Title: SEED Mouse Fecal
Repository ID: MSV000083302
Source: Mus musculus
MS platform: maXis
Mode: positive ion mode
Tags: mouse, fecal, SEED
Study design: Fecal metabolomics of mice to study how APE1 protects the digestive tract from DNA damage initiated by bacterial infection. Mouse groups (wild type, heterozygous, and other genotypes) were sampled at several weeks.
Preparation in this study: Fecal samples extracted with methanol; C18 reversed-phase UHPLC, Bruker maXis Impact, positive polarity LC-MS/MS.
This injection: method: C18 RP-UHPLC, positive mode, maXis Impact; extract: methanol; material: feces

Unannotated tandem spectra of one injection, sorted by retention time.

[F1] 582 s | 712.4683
115.0742/3
117.0900/4
123.0397/2
133.0834/4
157.1212/3
175.1304/5
197.0757/2
209.0762/3
329.1523/2
712.4658/100

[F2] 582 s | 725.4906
115.0742/37
117.0903/35
175.1307/49
389.2445/35
447.2873/36
505.3246/31
721.7966/81
722.1305/100
722.4653/79
723.4584/38

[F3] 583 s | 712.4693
99.0790/3
115.0744/3
117.0900/6
123.0395/4
133.0839/4
175.1317/5
255.1157/3
447.2859/3
563.3658/3
712.4661/100

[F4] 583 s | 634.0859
123.0410/6
181.0814/6
255.1186/4
329.1523/10
389.2473/4
447.2901/4
631.4004/6
631.6495/5
631.8974/7
634.0825/100

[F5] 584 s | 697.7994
115.0745/3
117.0902/4
123.0413/4
133.0852/3
175.1320/4
389.2495/3
447.2921/3
563.3744/3
679.4542/3
697.7952/100

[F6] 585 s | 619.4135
331.9516/9
393.9704/18
413.9738/12
415.9705/15
455.9871/15
475.9917/17
477.9880/34
540.0035/96
558.0140/32
619.4122/100

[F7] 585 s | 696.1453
117.0901/100
123.0412/41
133.0848/55
175.1322/61
447.2881/50
505.3317/49
563.3694/46
692.4542/45
692.7867/72
693.1204/65

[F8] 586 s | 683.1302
99.0813/4
115.0768/3
117.0915/4
123.0420/5
175.1334/4
195.1015/3
389.2542/3
447.2942/3
679.4556/3
683.1267/100

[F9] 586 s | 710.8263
117.0918/31
123.0414/38
389.2504/30
447.2911/36
505.3323/38
563.3772/33
707.1317/83
707.4699/100
707.8019/75
708.1381/35

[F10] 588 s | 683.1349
99.0817/2
117.0930/4
123.0441/3
175.1357/3
389.2562/4
447.2980/3
505.3431/3
563.3837/3
679.4630/3
683.1318/100

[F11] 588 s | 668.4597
117.0923/5
123.0435/4
133.0880/3
175.1349/4
197.0809/3
389.2567/4
447.2984/4
505.3410/3
563.3870/4
668.4558/100

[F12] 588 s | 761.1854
99.0818/2
115.0767/2
117.0924/4
123.0433/2
133.0874/3
157.1244/2
175.1348/2
177.1165/2
197.0799/2
761.1823/100

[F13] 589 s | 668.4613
99.0827/2
117.0932/5
123.0444/3
175.1357/3
389.2556/4
447.3000/4
505.3425/4
563.3892/3
621.4270/2
668.4590/100

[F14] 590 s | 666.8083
99.0819/57
117.0929/74
123.0437/76
175.1370/77
389.2599/62
447.3007/86
505.3417/62
621.4291/70
663.1151/74
663.4542/100

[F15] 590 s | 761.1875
87.0459/2
99.0817/3
115.0771/2
117.0927/4
133.0876/2
157.1251/2
175.1363/3
233.1805/2
447.2953/2
761.1851/100

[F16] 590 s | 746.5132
87.0458/2
99.0823/2
115.0766/2
117.0932/3
123.0431/2
133.0878/3
175.1355/3
195.1024/2
255.1243/2
746.5093/100

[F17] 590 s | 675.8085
117.0922/83
123.0442/79
175.1365/60
181.0864/50
329.1618/64
389.2570/68
438.2978/57
447.3005/100
505.3462/57
621.4305/52

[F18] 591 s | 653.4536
117.0931/5
123.0440/3
175.1364/3
389.2551/4
405.2556/3
446.2934/3
447.2995/4
505.3466/3
621.4283/3
653.4487/100

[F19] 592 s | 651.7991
117.0924/75
123.0442/60
157.1250/55
175.1364/56
233.1772/63
389.2557/74
447.3011/100
505.3441/77
563.3889/80
621.4262/68

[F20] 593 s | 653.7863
117.0933/5
123.0442/3
175.1351/3
181.0869/2
389.2561/4
447.3008/4
505.3440/3
563.3860/4
621.4321/3
653.7844/100

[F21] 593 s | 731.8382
115.0773/3
117.0929/4
133.0887/2
157.1252/3
175.1362/2
197.0829/2
447.2930/2
505.3388/2
563.3746/2
731.8342/100

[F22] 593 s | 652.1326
117.0931/93
123.0434/93
181.0868/59
197.0813/59
389.2591/83
405.2532/64
447.2993/100
505.3421/87
563.3917/57
621.4311/52

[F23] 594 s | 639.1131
117.0927/3
123.0436/4
175.1360/3
197.0825/3
389.2594/3
447.3030/4
505.3429/3
511.3451/3
635.6765/3
639.1084/100

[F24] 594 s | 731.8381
99.0825/2
117.0933/3
157.1247/2
175.1354/3
389.2538/3
447.2961/2
505.3368/3
563.3800/2
621.4235/2
731.8350/100

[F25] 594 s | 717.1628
115.0770/2
117.0926/4
123.0428/2
133.0888/2
175.1367/2
329.1623/2
447.3008/2
505.3476/2
715.4763/4
717.1590/100

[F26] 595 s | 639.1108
117.0930/3
123.0445/3
361.2270/2
389.2585/2
419.2682/2
447.3020/4
505.3414/3
563.3907/2
621.4332/2
639.1086/100

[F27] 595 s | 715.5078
117.0930/88
123.0435/58
157.1251/48
175.1359/70
389.2590/56
447.3019/47
505.3455/47
711.8179/78
712.1491/100
712.4828/91

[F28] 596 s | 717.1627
117.0930/5
123.0425/2
133.0882/2
175.1365/3
447.2990/3
505.3426/2
563.3871/2
621.4319/2
679.4730/2
717.1602/100

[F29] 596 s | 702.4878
115.0777/3
117.0930/4
123.0433/3
175.1375/3
197.0817/2
329.1643/3
389.2579/3
505.3418/3
563.3842/2
702.4844/100

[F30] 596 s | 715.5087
117.0931/58
175.1366/52
389.2579/42
447.3031/40
505.3434/42
563.3904/40
711.4712/40
711.8145/79
712.1512/100
712.4810/96

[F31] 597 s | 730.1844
117.0937/34
123.0447/32
389.2535/26
447.3008/44
505.3383/39
563.3820/39
679.4760/24
726.4910/85
726.8250/100
727.1604/55

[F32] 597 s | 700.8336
117.0933/83
175.1354/59
389.2595/46
447.3003/51
461.2994/54
505.3434/47
679.4770/47
697.1390/49
697.4747/100
697.8096/59

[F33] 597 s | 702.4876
115.0781/2
117.0928/4
123.0438/3
133.0872/2
175.1366/2
447.3033/2
505.3438/3
563.3895/2
679.4777/2
702.4844/100

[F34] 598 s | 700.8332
117.0926/61
123.0437/38
175.1364/39
389.2588/54
447.3037/40
621.4344/37
679.4713/35
697.1403/59
697.4761/100
697.8085/61

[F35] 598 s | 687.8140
117.0925/4
123.0432/3
175.1363/4
329.1661/4
389.2583/3
447.3015/3
505.3425/3
685.4510/2
685.5873/4
687.8090/100

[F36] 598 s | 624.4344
540.0171/10
622.0414/100
624.4337/22

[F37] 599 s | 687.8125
117.0936/4
175.1356/4
329.1629/3
389.2599/3
439.2895/2
447.3003/3
505.3439/3
563.3881/2
685.5836/2
687.8093/100

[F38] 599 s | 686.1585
117.0928/72
123.0444/51
175.1367/53
447.3045/63
505.3437/64
682.4608/68
682.7050/100
682.9583/93
683.2076/72
683.4635/50

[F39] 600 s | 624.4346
540.0171/10
622.0420/100
624.4335/22

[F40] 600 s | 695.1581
117.0930/100
175.1358/83
403.2557/75
432.2779/75
447.3015/83
490.3221/69
505.3423/63
563.3892/65
621.4304/58
693.4669/65

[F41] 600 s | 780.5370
99.0818/2
115.0767/2
117.0929/3
133.0894/2
157.1254/2
175.1372/2
177.1165/1
447.2924/2
505.3321/2
780.5353/100

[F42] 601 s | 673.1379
117.0936/5
123.0441/3
157.1256/3
175.1371/4
389.2595/3
417.2742/3
447.3024/4
563.3892/3
671.4489/9
673.1342/100

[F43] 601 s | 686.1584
117.0940/64
175.1363/66
381.2429/52
389.2601/64
447.3027/72
621.4286/49
679.4741/56
682.4631/74
682.7990/100
683.1340/62

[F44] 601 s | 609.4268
117.0942/2
123.0437/3
175.1360/2
197.0834/3
389.2605/4
438.2959/3
447.3008/6
505.3466/5
563.3892/3
609.4244/100

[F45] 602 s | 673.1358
117.0937/4
123.0447/3
389.2588/3
446.2942/2
447.3007/4
475.3156/2
505.3466/3
621.4310/2
671.4457/3
673.1342/100

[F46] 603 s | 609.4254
123.0432/3
137.0603/2
181.0869/2
389.2603/5
438.2959/3
447.3031/6
467.3184/3
505.3460/4
563.3898/3
609.4241/100

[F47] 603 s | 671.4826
117.0933/100
175.1357/72
388.2521/56
389.2595/81
446.2939/52
447.3024/84
504.3380/56
505.3455/83
563.3900/52
621.4301/61

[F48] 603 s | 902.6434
175.1362/3
186.1275/3
389.2597/3
447.3024/3
505.3449/4
563.3916/4
621.4305/3
679.4752/4
737.5180/3
902.6422/100

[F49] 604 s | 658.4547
117.0926/3
123.0431/3
175.1354/3
389.2549/3
419.2639/2
424.2767/2
447.2983/4
505.3412/3
563.3843/3
658.4506/100

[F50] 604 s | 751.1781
99.0814/2
115.0774/2
117.0921/2
133.0876/2
175.1345/2
447.2889/2
505.3349/2
621.4203/2
679.4620/1
751.1760/100

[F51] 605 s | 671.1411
117.0925/46
123.0427/50
181.0856/42
389.2544/57
446.2885/39
447.2951/74
505.3400/55
563.3812/43
667.7820/100
668.1161/79

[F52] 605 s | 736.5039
99.0815/2
117.0922/4
123.0422/1
133.0876/2
157.1242/2
175.1345/3
233.1773/1
447.2984/2
621.4257/1
736.5006/100

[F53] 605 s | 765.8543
99.0817/2
117.0927/4
175.1348/3
389.2491/2
447.2958/3
505.3403/3
527.3353/2
563.3798/2
737.5095/2
765.8518/100

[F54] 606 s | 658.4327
117.0894/3
123.0394/2
329.1515/2
389.2443/3
424.2628/2
447.2831/3
505.3240/2
563.3633/2
621.4064/3
658.4311/100

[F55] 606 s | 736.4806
115.0727/2
117.0888/3
123.0394/1
157.1184/2
175.1301/3
233.1711/1
454.2754/2
505.3256/2
563.3660/2
736.4786/100

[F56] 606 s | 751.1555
117.0887/2
175.1299/2
389.2371/2
447.2796/4
505.3167/3
563.3541/2
621.4012/3
679.4474/3
737.4911/2
751.1539/100

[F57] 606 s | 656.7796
117.0884/100
389.2456/63
419.2545/56
447.2834/89
477.2929/58
482.3040/56
505.3248/74
563.3675/84
621.4073/58
651.4155/62

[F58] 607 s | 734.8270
117.0887/67
157.1191/36
175.1286/36
447.2845/45
483.2955/32
505.3246/36
563.3650/32
731.1347/100
731.4709/97
731.8041/68

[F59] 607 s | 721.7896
115.0697/2
117.0859/4
133.0802/2
157.1152/2
175.1248/2
718.9337/3
719.1886/4
719.4388/4
719.6902/3
721.7880/100

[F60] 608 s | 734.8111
117.0858/50
157.1161/33
175.1250/30
447.2728/28
563.3567/27
679.4327/28
731.1192/65
731.4523/100
731.7877/79
732.1220/28

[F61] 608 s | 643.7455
117.0860/3
123.0361/4
181.0751/2
329.1429/3
389.2336/4
433.2595/3
447.2745/3
505.3140/3
621.3872/3
643.7410/100

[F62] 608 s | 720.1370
115.0701/47
117.0860/76
175.1251/56
389.2341/47
447.2732/48
505.3141/40
563.3526/41
716.4445/82
716.7769/100
717.1132/87

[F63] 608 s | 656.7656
117.0858/76
123.0371/100
137.0517/62
181.0761/90
197.0697/67
209.0698/74
255.1108/67
329.1410/96
447.2751/70
563.3494/63

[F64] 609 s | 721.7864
99.0760/2
117.0862/3
175.1250/2
432.2501/2
447.2704/2
505.3106/2
563.3496/2
621.3915/2
719.4374/2
721.7854/100

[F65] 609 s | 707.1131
99.0752/2
117.0852/4
123.0362/2
157.1154/2
175.1246/3
389.2341/2
410.2386/2
447.2763/2
505.3118/2
707.1109/100

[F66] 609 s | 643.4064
117.0851/2
329.1412/2
389.2318/3
402.2417/2
431.2601/2
433.2587/2
447.2733/3
563.3526/2
621.3899/3
643.4052/100

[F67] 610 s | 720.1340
117.0857/72
389.2355/41
432.2499/47
447.2724/46
461.2687/51
519.3088/43
679.4290/47
716.4402/96
716.7746/100
717.1096/85

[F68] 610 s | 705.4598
117.0853/100
123.0357/41
175.1248/67
233.1641/46
389.2336/47
447.2718/53
563.3506/43
701.7661/64
702.1003/66
702.4332/74

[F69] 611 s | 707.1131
99.0766/2
117.0859/3
175.1262/2
389.2342/2
447.2737/2
505.3125/2
563.3523/2
621.3937/2
679.4323/2
707.1118/100

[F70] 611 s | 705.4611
117.0860/76
175.1249/52
389.2358/54
439.2596/61
447.2729/57
505.3161/54
563.3540/49
701.7673/77
702.1004/100
702.4357/59

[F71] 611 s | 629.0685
117.0856/3
123.0358/2
389.2352/4
438.2676/3
447.2747/4
505.3106/3
563.3503/3
621.3926/3
627.5034/3
629.0654/100

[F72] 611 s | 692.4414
117.0860/4
123.0353/2
175.1256/4
389.2329/2
446.2636/2
447.2731/3
505.3150/2
563.3522/2
621.3921/2
692.4368/100

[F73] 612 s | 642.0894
117.0859/50
123.0358/100
137.0506/79
209.0687/50
329.1423/50
431.2592/55
433.2592/57
447.2761/54
505.3167/66
638.8886/60

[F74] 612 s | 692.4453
117.0869/4
175.1262/3
389.2372/2
446.2697/2
447.2788/3
475.2905/2
505.3155/3
563.3550/2
621.3955/2
692.4424/100

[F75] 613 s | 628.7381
117.0863/2
389.2390/4
409.2517/3
447.2774/4
467.2920/3
496.3115/2
505.3177/4
563.3550/3
621.3964/4
628.7363/100

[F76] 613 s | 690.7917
117.0862/100
123.0371/66
175.1266/92
389.2363/74
417.2474/64
446.2712/77
447.2768/79
563.3544/70
621.3951/68
679.4372/84

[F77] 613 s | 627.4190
117.0862/42
123.0378/41
389.2364/94
409.2521/61
438.2723/62
447.2774/100
467.2915/56
505.3181/83
563.3581/70
621.3996/88

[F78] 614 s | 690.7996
117.0886/86
175.1280/65
389.2433/78
446.2726/67
447.2827/100
475.2955/59
505.3214/67
563.3622/71
621.4033/70
679.4435/61

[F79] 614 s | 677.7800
117.0885/3
175.1279/3
389.2419/3
447.2815/3
674.9256/6
675.1722/10
675.4255/9
675.6753/6
675.9272/3
677.7759/100

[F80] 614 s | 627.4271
117.0884/57
380.2379/68
389.2438/89
409.2584/72
438.2767/83
447.2817/100
505.3257/71
563.3645/78
621.4032/73
624.0188/59

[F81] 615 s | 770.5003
115.0723/1
117.0882/2
133.0833/1
157.1169/1
175.1277/1
439.2672/1
447.2759/1
505.3139/1
767.4925/1
770.4978/100

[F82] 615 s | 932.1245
117.0877/2
175.1288/2
447.2840/3
505.3226/3
563.3656/2
621.4067/3
679.4453/3
737.4840/3
795.5253/3
932.1246/100

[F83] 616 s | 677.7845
117.0891/2
389.2464/2
447.2895/3
453.2886/2
482.3126/2
505.3279/2
674.9316/3
675.1818/4
675.4337/3
677.7826/100

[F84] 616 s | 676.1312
117.0894/91
123.0391/59
175.1295/58
389.2459/70
419.2575/68
447.2865/100
453.2857/64
505.3306/60
563.3683/57
621.4091/63

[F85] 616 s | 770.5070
117.0890/2
123.0392/1
175.1301/2
407.2238/1
447.2771/2
505.3187/2
563.3640/2
621.4077/2
679.4468/2
770.5058/100

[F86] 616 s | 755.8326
99.0788/2
115.0738/1
117.0890/2
123.0403/1
133.0845/1
157.1203/1
175.1312/2
425.2535/1
621.4124/1
755.8300/100

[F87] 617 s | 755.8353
117.0898/3
123.0412/1
157.1206/1
175.1306/2
389.2479/1
447.2875/1
505.3313/1
621.4085/1
679.4521/1
755.8342/100

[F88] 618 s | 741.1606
87.0437/1
115.0739/2
117.0899/4
157.1215/2
175.1314/2
447.2867/1
453.2886/1
490.3083/1
621.4116/1
741.1591/100

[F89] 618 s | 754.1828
117.0902/46
175.1315/39
389.2471/29
447.2874/44
454.2768/27
505.3290/28
750.4909/100
750.8243/77
751.1565/69
751.4943/35

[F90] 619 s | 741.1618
87.0432/2
99.0800/2
117.0894/2
133.0856/2
175.1321/2
447.2883/2
490.3078/2
563.3721/2
679.4550/2
741.1597/100

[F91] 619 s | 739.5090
117.0905/41
175.1322/34
389.2487/30
447.2890/28
679.4519/27
735.8142/67
736.1512/100
736.4849/72
736.8228/27
737.4943/30

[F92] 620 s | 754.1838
117.0899/67
175.1323/41
389.2486/40
447.2892/51
505.3310/44
563.3723/39
737.4949/40
750.4916/95
750.8243/100
751.1592/63

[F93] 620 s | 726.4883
117.0896/3
123.0407/2
175.1328/2
439.2747/2
447.2878/2
468.2963/2
722.9695/3
723.2104/2
723.4751/2
726.4844/100

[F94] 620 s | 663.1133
117.0902/2
389.2469/2
402.2575/2
409.2654/2
447.2902/3
489.3204/2
491.3152/2
505.3301/2
621.4141/2
663.1123/100

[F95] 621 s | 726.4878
117.0907/2
175.1316/2
233.1743/1
447.2917/2
497.3185/2
563.3723/1
722.9646/2
723.2165/2
723.4765/2
726.4852/100

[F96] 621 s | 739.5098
117.0903/57
175.1313/40
389.2494/39
447.2898/42
505.3322/39
563.3738/40
735.8173/100
736.1527/86
736.4856/82
737.4969/52

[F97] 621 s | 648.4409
117.0903/4
175.1311/3
389.2495/4
409.2660/3
438.2863/3
447.2909/5
505.3318/4
563.3734/3
621.4177/4
648.4369/100

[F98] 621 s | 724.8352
117.0903/95
157.1212/57
447.2933/58
497.3186/58
721.1448/76
721.4764/100
721.8087/63
722.4705/75
722.7173/91
722.9680/98

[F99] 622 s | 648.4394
117.0901/3
380.2444/3
389.2504/3
409.2656/4
438.2886/3
447.2917/4
505.3351/4
563.3748/3
621.4180/3
648.4384/100

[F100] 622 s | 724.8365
117.0906/72
175.1322/54
439.2772/56
447.2913/61
721.1427/81
721.4798/100
721.8113/84
722.4684/61
722.7191/63
722.9684/56

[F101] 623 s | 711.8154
117.0903/2
175.1323/3
389.2502/2
446.2834/2
447.2918/2
504.3268/2
505.3321/2
563.3748/2
679.4573/2
711.8123/100

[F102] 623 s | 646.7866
117.0904/57
380.2440/55
389.2502/84
409.2661/70
438.2856/69
447.2922/100
467.3064/60
505.3336/77
563.3751/72
621.4166/77

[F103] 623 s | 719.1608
117.0904/100
175.1323/59
389.2504/46
438.2861/52
439.2771/64
447.2913/53
468.2979/41
497.3174/48
505.3306/49
526.3386/45

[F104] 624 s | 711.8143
117.0906/2
389.2500/2
446.2837/2
447.2920/2
475.3014/2
505.3314/2
563.3749/2
621.4196/2
679.4590/2
711.8127/100

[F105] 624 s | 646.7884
117.0901/52
380.2453/50
389.2518/72
409.2654/58
438.2858/56
447.2934/100
467.3078/54
505.3347/72
563.3770/67
621.4182/76

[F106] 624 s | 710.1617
117.0905/94
175.1326/78
389.2499/65
446.2829/57
447.2926/100
475.3049/56
505.3327/65
563.3741/56
621.4179/53
679.4603/58

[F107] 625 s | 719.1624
117.0903/80
123.0416/56
175.1334/100
410.2560/58
438.2848/66
439.2765/88
447.2949/86
467.3041/56
468.2970/65
497.3185/58

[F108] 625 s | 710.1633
117.0913/100
175.1324/74
389.2501/75
417.2647/73
446.2838/71
447.2934/88
475.3070/77
505.3323/90
563.3761/73
621.4161/82

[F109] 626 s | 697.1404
117.0911/3
175.1322/2
389.2520/2
447.2934/3
453.2929/2
505.3343/2
563.3760/2
621.4228/2
679.4592/2
697.1385/100

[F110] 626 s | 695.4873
117.0904/100
175.1332/97
395.2507/75
447.2927/100
453.2932/68
482.3141/71
505.3360/71
511.3334/69
621.4166/77
679.4626/84

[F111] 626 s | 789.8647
99.0806/1
117.0913/2
133.0851/1
157.1218/1
175.1329/2
447.2924/1
461.2890/1
621.4070/1
679.4548/1
789.8630/100

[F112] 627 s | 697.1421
117.0914/2
389.2519/2
424.2738/2
438.2884/2
447.2937/2
467.3097/2
563.3778/2
621.4184/2
679.4631/2
697.1410/100

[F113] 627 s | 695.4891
117.0907/86
175.1328/67
389.2525/80
424.2725/76
438.2883/81
447.2947/100
453.2925/74
505.3361/86
621.4209/77
679.4573/87

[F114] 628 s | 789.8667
117.0919/2
175.1321/2
389.2450/1
447.2842/1
505.3324/1
563.3697/1
621.4156/1
679.4606/1
737.5038/1
789.8658/100

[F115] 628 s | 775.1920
99.0814/1
117.0908/2
157.1220/1
175.1329/2
410.2592/1
439.2770/1
447.2930/1
468.3008/1
497.3237/1
775.1898/100

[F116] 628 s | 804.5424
117.0926/2
393.2121/2
440.2695/2
505.3332/2
556.3524/2
585.3764/2
621.4152/2
679.4615/2
795.5400/2
804.5407/100

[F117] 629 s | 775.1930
99.0807/1
117.0909/2
157.1232/1
175.1339/1
389.2534/1
409.2668/1
454.2876/1
461.2917/1
737.5037/1
775.1915/100

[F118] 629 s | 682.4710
117.0909/4
123.0422/3
175.1329/3
233.1791/2
389.2553/3
505.3387/3
678.9493/6
679.1987/3
679.4590/5
682.4667/100
